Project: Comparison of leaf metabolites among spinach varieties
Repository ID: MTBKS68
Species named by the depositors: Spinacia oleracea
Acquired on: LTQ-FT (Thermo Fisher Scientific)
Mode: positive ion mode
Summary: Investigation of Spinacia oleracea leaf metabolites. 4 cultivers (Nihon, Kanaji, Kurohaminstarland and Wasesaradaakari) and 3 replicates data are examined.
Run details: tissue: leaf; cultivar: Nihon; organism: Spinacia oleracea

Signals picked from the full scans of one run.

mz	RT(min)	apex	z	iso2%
378.030	46.83	1.9e4	-	-
617.420	46.86	4.2e4	-	-
266.232	46.86	1.9e4	-	-
602.438	46.86	1.4e4	-	-
1495.738	46.86	1.0e4	-	-
301.215	46.86	5.9e3	-	-
236.179	46.86	3.8e3	-	-
300.709	46.90	6.5e3	-	-
394.302	46.93	6.5e3	-	-
188.019	46.96	8.1e3	-	-
770.461	46.96	8.1e3	-	-
810.950	46.96	4.1e3	-	-
599.409	46.99	2.1e4	1	-
304.645	46.99	3.7e3	-	-
618.423	47.02	1.7e4	-	-
774.565	47.02	7.4e3	-	-
304.637	47.02	5.4e3	-	-
1140.656	47.05	2.3e4	-	-
609.263	47.05	1.8e4	-	-
553.261	47.05	1.1e4	-	-
380.023	47.05	4.6e3	-	-
810.399	47.08	1.7e4	-	-
143.118	47.08	7.9e3	-	-
1139.652	47.15	3.4e4	-	-
570.325	47.15	6.9e3	-	-
788.626	47.18	4.4e3	-	-
708.459	47.25	9.5e3	-	-
810.934	47.25	8.3e3	-	-
236.180	47.25	5.4e3	-	-
540.936	47.25	5.0e3	-	-
279.159	47.28	1.3e4	-	-
727.363	47.28	8.3e3	-	-
1214.781	47.28	8.3e3	-	-
304.641	47.32	9.0e3	-	-
768.563	47.32	8.7e3	-	-
188.019	47.32	8.5e3	-	-
716.496	47.35	1.4e4	-	-
249.206	47.35	1.0e4	-	-
1065.638	47.35	7.3e3	-	-
553.595	47.35	7.3e3	-	-
142.097	47.38	8.3e3	-	-
1125.685	47.42	2.2e4	-	-
811.382	47.42	5.7e3	-	-
1495.748	47.48	1.1e4	-	-
760.555	47.48	4.5e3	-	-
1100.713	47.52	1.5e4	-	-
1218.775	47.52	1.2e4	-	-
551.351	47.52	1.1e4	-	-
1254.541	47.52	4.3e3	-	-
658.408	47.55	2.0e4	-	-
726.360	47.55	1.8e4	-	-
698.448	47.55	1.4e4	1	-
1106.673	47.58	9.2e3	-	-
676.456	47.58	8.5e3	-	-
831.458	47.58	7.2e3	-	-
1123.711	47.58	6.3e3	-	-
249.181	47.62	9.6e3	-	-
1201.771	47.62	7.2e3	-	-
379.038	47.65	3.6e4	-	-
786.537	47.65	1.5e4	-	-
142.097	47.65	1.3e4	-	-
788.593	47.65	1.1e4	-	-
393.295	47.65	8.2e3	-	-
663.411	47.65	8.1e3	-	-
272.258	47.65	6.0e3	-	-
235.165	47.68	1.3e4	-	-
1214.781	47.68	8.5e3	-	-
605.250	47.71	1.7e4	-	-
1183.665	47.71	1.3e4	-	-
886.512	47.71	7.1e3	-	-
766.503	47.71	4.6e3	-	-
887.556	47.75	1.5e4	-	-
788.573	47.75	9.6e3	-	-
393.291	47.75	7.3e3	-	-
769.455	47.75	6.7e3	-	-
778.577	47.75	6.1e3	-	-
779.512	47.75	4.8e3	-	-
379.038	47.78	4.5e4	-	-
766.981	47.78	3.3e4	-	-
720.614	47.78	1.0e4	-	-
393.306	47.78	6.6e3	-	-
236.184	47.81	3.8e4	-	-
378.028	47.81	1.8e4	-	-
188.019	47.81	1.2e4	-	-
645.594	47.81	1.0e4	-	-
810.884	47.81	5.5e3	-	-
1124.617	47.81	5.4e3	-	-
310.310	47.84	2.9e4	-	-
565.405	47.84	2.0e4	-	-
1099.892	47.84	1.7e4	-	-
645.585	47.84	1.1e4	-	-
787.540	47.84	8.5e3	-	-
643.569	47.84	7.4e3	-	-
393.229	47.87	4.7e4	-	-
789.612	47.87	2.0e4	-	-
1289.177	47.87	1.2e4	-	-
1358.792	47.87	1.1e4	-	-
143.118	47.87	8.4e3	-	-
767.482	47.90	2.4e4	-	-
1125.538	47.90	1.6e4	-	-
1495.739	47.90	1.3e4	-	-
603.414	47.90	7.9e3	-	-
380.027	47.90	7.9e3	-	-
779.535	47.90	7.7e3	-	-
599.410	47.96	2.0e4	-	-
910.563	47.96	1.3e4	-	-
1056.810	47.96	1.2e4	-	-
393.302	47.96	1.1e4	-	-
602.447	47.96	7.4e3	-	-
778.483	47.96	5.4e3	-	-
601.408	47.98	4.6e4	1	-
1287.175	47.98	3.7e4	-	-
307.227	47.98	2.1e4	-	-
568.445	47.98	2.0e4	-	-
1140.231	47.98	1.8e4	-	-
300.714	47.98	1.8e4	-	-
747.447	47.98	1.3e4	1	-
300.709	47.98	9.4e3	-	-
609.244	47.98	6.6e3	-	-
699.597	48.01	4.2e4	-	-
729.495	48.01	3.3e4	-	-
381.036	48.01	2.3e4	-	-
602.438	48.01	2.1e4	-	-
1373.079	48.01	1.5e4	-	-
834.574	48.01	1.5e4	-	-
292.731	48.01	1.1e4	-	-
327.271	48.01	9.6e3	-	-
764.471	48.01	9.1e3	-	-
786.465	48.01	7.6e3	-	-
627.482	48.04	5.2e4	1	-
806.543	48.04	2.4e4	-	-
373.754	48.04	2.0e4	2	-
786.635	48.04	1.7e4	1	-
300.715	48.04	1.4e4	-	-
1495.968	48.04	1.1e4	-	-
585.416	48.04	1.1e4	-	-
765.566	48.04	7.8e3	-	-
747.477	48.07	5.0e4	1	18
748.524	48.07	3.1e4	-	-
747.534	48.07	2.4e4	1	-
601.444	48.07	1.8e4	-	-
1123.540	48.07	1.7e4	1	-
292.722	48.07	1.2e4	-	-
304.642	48.07	1.1e4	-	-
1042.785	48.07	9.8e3	-	-
610.268	48.07	8.4e3	-	-
601.387	48.07	7.7e3	-	-
376.023	48.07	7.2e3	-	-
601.435	48.10	4.7e4	-	-
292.727	48.10	2.7e4	2	-
909.560	48.10	2.5e4	-	-
730.498	48.10	2.3e4	-	-
1103.705	48.10	2.2e4	-	-
832.578	48.10	1.3e4	-	-
793.568	48.10	8.5e3	-	-
864.585	48.13	3.4e4	1	-
817.559	48.13	2.9e4	-	-
778.565	48.13	1.1e4	-	-
373.746	48.13	7.9e3	-	-
1494.005	48.16	4.5e4	1	46
1122.537	48.16	2.3e4	-	-
335.258	48.16	2.0e4	-	-
1101.637	48.16	1.0e4	-	-
769.454	48.16	9.3e3	-	-
778.513	48.19	1.7e4	1	-
1390.085	48.19	1.1e4	1	-
765.473	48.19	8.5e3	-	-
1192.013	48.19	8.0e3	-	-
749.528	48.19	7.7e3	-	-
760.555	48.19	6.5e3	-	-
1372.079	48.22	1.8e4	-	-
764.563	48.22	1.8e4	-	-
885.511	48.22	1.2e4	1	-
292.722	48.22	1.1e4	-	-
779.536	48.22	1.1e4	-	-
373.747	48.22	8.9e3	-	-
766.499	48.22	7.9e3	-	-
393.731	48.24	2.5e4	-	-
376.031	48.24	2.2e4	-	-
792.564	48.24	1.9e4	-	-
786.493	48.24	1.6e4	1	-
818.563	48.24	1.5e4	-	-
588.461	48.24	1.2e4	-	-
585.479	48.24	1.2e4	-	-
807.547	48.24	1.2e4	-	-
668.611	48.24	7.8e3	-	-
292.728	48.27	1.8e4	-	-
1041.781	48.27	1.6e4	-	-
373.755	48.27	1.6e4	-	-
300.716	48.27	1.5e4	-	-
787.622	48.27	1.5e4	-	-
645.594	48.27	1.3e4	-	-
831.575	48.30	2.5e4	-	-
780.554	48.30	2.2e4	-	-
587.441	48.30	6.9e3	-	-
1139.729	48.33	1.6e4	1	-
586.473	48.33	1.3e4	-	-
645.584	48.33	1.2e4	-	-
188.019	48.33	1.2e4	-	-
585.416	48.33	1.1e4	-	-
610.304	48.36	5.1e3	-	-
787.541	48.39	8.8e3	-	-
788.627	48.39	6.3e3	-	-
376.023	48.39	6.2e3	-	-
1102.701	48.42	5.1e4	-	-
766.479	48.42	3.6e4	-	-
1288.176	48.42	2.0e4	-	-
758.561	48.42	7.6e3	-	-
1286.172	48.45	3.6e4	-	-
1098.889	48.45	2.3e4	-	-
785.461	48.45	1.6e4	-	-
394.325	48.45	1.4e4	-	-
801.583	48.45	8.8e3	-	-
1043.656	48.45	8.6e3	-	-
1066.907	48.51	4.3e4	-	-
236.184	48.51	3.3e4	-	-
1066.239	48.51	2.7e4	1	-
787.590	48.51	2.3e4	-	-
249.206	48.51	9.8e3	-	-
393.294	48.51	5.8e3	-	-
236.184	48.61	4.7e4	-	-
1066.573	48.61	4.0e4	-	-
378.029	48.61	1.9e4	-	-
730.496	48.61	7.2e3	-	-
266.232	48.64	1.5e4	-	-
698.557	48.67	1.6e4	-	-
1184.167	48.67	1.5e4	2	-
786.464	48.67	7.9e3	-	-
1219.777	48.67	7.0e3	-	-
1084.690	48.70	1.8e4	-	-
720.613	48.74	9.2e3	-	-
699.560	48.77	7.7e3	-	-
716.567	48.77	6.7e3	-	-
1066.638	48.80	8.0e3	-	-
831.457	48.84	1.0e4	-	-
380.037	48.84	7.9e3	-	-
1104.706	48.84	5.9e3	-	-
280.248	48.84	5.2e3	-	-
610.305	48.84	4.3e3	-	-
393.803	48.84	3.7e3	-	-
1114.728	48.87	9.1e3	-	-
684.519	48.87	7.0e3	-	-
811.918	48.90	1.0e4	-	-
327.271	48.94	9.7e3	-	-
712.535	48.94	7.9e3	-	-
403.232	48.97	1.4e4	-	-
810.378	48.97	9.6e3	-	-
810.399	48.97	9.0e3	-	-
716.501	48.97	2.9e3	-	-
765.550	49.01	6.6e3	-	-
1102.638	49.01	3.6e3	-	-
376.042	49.04	2.5e4	-	-
1101.726	49.04	1.1e4	-	-
551.351	49.04	1.0e4	-	-
188.019	49.04	9.0e3	-	-
1139.586	49.04	4.3e3	-	-
801.584	49.07	5.8e3	-	-
887.553	49.07	5.3e3	-	-
235.187	49.07	3.0e3	-	-
1083.686	49.11	2.6e4	-	-
768.562	49.11	2.2e4	-	-
249.181	49.11	1.0e4	-	-
743.542	49.11	7.4e3	-	-
540.599	49.11	4.3e3	-	-
377.041	49.14	4.3e4	-	-
143.118	49.14	5.8e3	-	-
585.433	49.14	3.9e3	-	-
394.314	49.18	6.9e3	-	-
811.382	49.18	5.6e3	-	-
304.637	49.18	4.6e3	-	-
1220.784	49.21	6.2e3	-	-
769.566	49.24	9.8e3	-	-
1495.747	49.24	8.0e3	-	-
551.853	49.24	7.4e3	-	-
1140.585	49.24	4.3e3	-	-
377.041	49.28	4.9e4	-	-
540.947	49.28	4.6e4	-	-
570.325	49.35	1.2e4	-	-
1253.531	49.35	9.6e3	-	-
850.253	49.35	7.1e3	-	-
249.206	49.35	6.8e3	-	-
280.248	49.35	5.6e3	-	-
236.184	49.38	3.9e4	-	-
599.409	49.38	2.9e4	1	-
617.420	49.38	2.2e4	1	-
541.281	49.38	2.1e4	-	-
810.433	49.38	9.3e3	-	-
376.023	49.38	6.1e3	-	-
189.017	49.38	5.1e3	-	-
553.261	49.42	1.3e4	-	-
1101.632	49.45	3.4e3	-	-
304.637	49.49	4.1e3	-	-
376.032	49.52	3.6e4	-	-
235.177	49.59	1.6e4	-	-
633.415	49.59	1.1e4	-	-
1219.778	49.59	9.6e3	-	-
788.575	49.59	6.1e3	-	-
1065.637	49.62	1.0e4	-	-
615.404	49.69	2.8e4	1	-
1141.658	49.69	1.3e4	-	-
553.596	49.69	1.0e4	-	-
810.880	49.69	9.8e3	-	-
1139.653	49.73	4.0e4	-	-
787.622	49.73	7.4e3	-	-
304.645	49.73	4.5e3	-	-
378.046	49.73	4.3e3	-	-
1066.639	49.76	9.6e3	-	-
143.118	49.76	8.2e3	-	-
786.634	49.76	5.7e3	-	-
786.465	49.76	4.9e3	-	-
469.354	49.80	2.2e4	-	-
800.581	49.80	1.1e4	-	-
727.363	49.80	7.0e3	-	-
789.611	49.80	6.0e3	-	-
613.482	49.80	5.7e3	-	-
583.414	49.83	2.5e4	1	-
393.229	49.83	5.5e3	-	-
742.510	49.83	5.1e3	-	-
570.325	49.90	1.1e4	-	-
249.181	49.90	1.1e4	-	-
235.165	49.90	1.1e4	-	-
189.018	49.90	6.7e3	-	-
785.460	49.90	6.7e3	-	-
1139.579	49.90	3.5e3	-	-
235.182	49.97	1.9e4	1	-
614.484	49.97	4.3e3	-	-
1214.781	50.01	1.0e4	-	-
188.019	50.01	9.0e3	-	-
794.503	50.01	7.6e3	-	-
470.357	50.01	7.2e3	-	-
1287.171	50.01	6.7e3	-	-
801.584	50.01	6.4e3	-	-
607.265	50.04	3.5e4	-	-
1105.668	50.04	2.4e4	-	-
376.042	50.04	2.2e4	-	-
1160.733	50.04	6.5e3	-	-
810.935	50.04	4.4e3	-	-
610.213	50.04	3.6e3	-	-
733.566	50.08	1.1e4	-	-
609.264	50.11	2.4e4	-	-
391.284	50.11	1.9e4	-	-
732.562	50.18	2.6e4	-	-
601.425	50.18	1.5e4	-	-
553.595	50.18	9.0e3	-	-
561.842	50.18	7.6e3	-	-
619.436	50.21	4.7e4	1	-
618.429	50.21	1.7e4	-	-
617.420	50.21	1.6e4	-	-
970.610	50.21	1.4e4	-	-
236.184	50.25	4.0e4	-	-
930.615	50.25	1.2e4	-	-
394.322	50.28	7.0e3	-	-
1125.623	50.28	5.8e3	-	-
1060.679	50.31	7.5e3	-	-
1385.825	50.38	1.0e4	-	-
1106.671	50.42	2.0e4	1	-
1100.712	50.42	1.9e4	-	-
1200.765	50.42	1.6e4	1	-
1218.775	50.42	1.4e4	-	-
720.614	50.42	1.0e4	-	-
787.570	50.42	7.3e3	-	-
236.179	50.42	5.8e3	-	-
586.455	50.45	9.5e3	-	-
612.290	50.45	7.1e3	-	-
583.414	50.49	1.0e4	-	-
1121.641	50.49	9.4e3	-	-
249.206	50.49	5.2e3	-	-
1140.656	50.52	3.5e4	-	-
808.594	50.52	2.3e4	1	-
381.035	50.52	2.1e4	-	-
800.537	50.52	1.9e4	-	-
810.399	50.52	1.2e4	-	-
188.019	50.52	1.1e4	-	-
1215.785	50.52	8.6e3	-	-
1123.712	50.52	8.5e3	-	-
713.575	50.52	6.5e3	-	-
1199.190	50.52	6.0e3	-	-
777.551	50.55	3.0e4	1	-
726.360	50.55	2.8e4	1	-
376.042	50.55	2.7e4	-	-
726.479	50.55	1.5e4	-	-
408.252	50.59	1.2e4	-	-
757.558	50.59	7.7e3	-	-
616.502	50.62	2.5e4	-	-
794.542	50.62	1.3e4	1	-
189.017	50.62	6.7e3	-	-
380.042	50.62	5.8e3	-	-
799.534	50.66	3.6e4	-	-
249.181	50.66	1.2e4	-	-
794.562	50.66	1.1e4	-	-
815.508	50.69	1.8e4	1	-
608.268	50.69	1.5e4	-	-
304.641	50.69	1.1e4	-	-
304.636	50.69	6.8e3	-	-
888.573	50.72	2.6e4	-	-
1120.729	50.72	1.5e4	-	-
1495.743	50.72	1.1e4	-	-
743.434	50.72	5.2e3	-	-
610.304	50.72	4.9e3	-	-
236.177	50.72	4.0e3	-	-
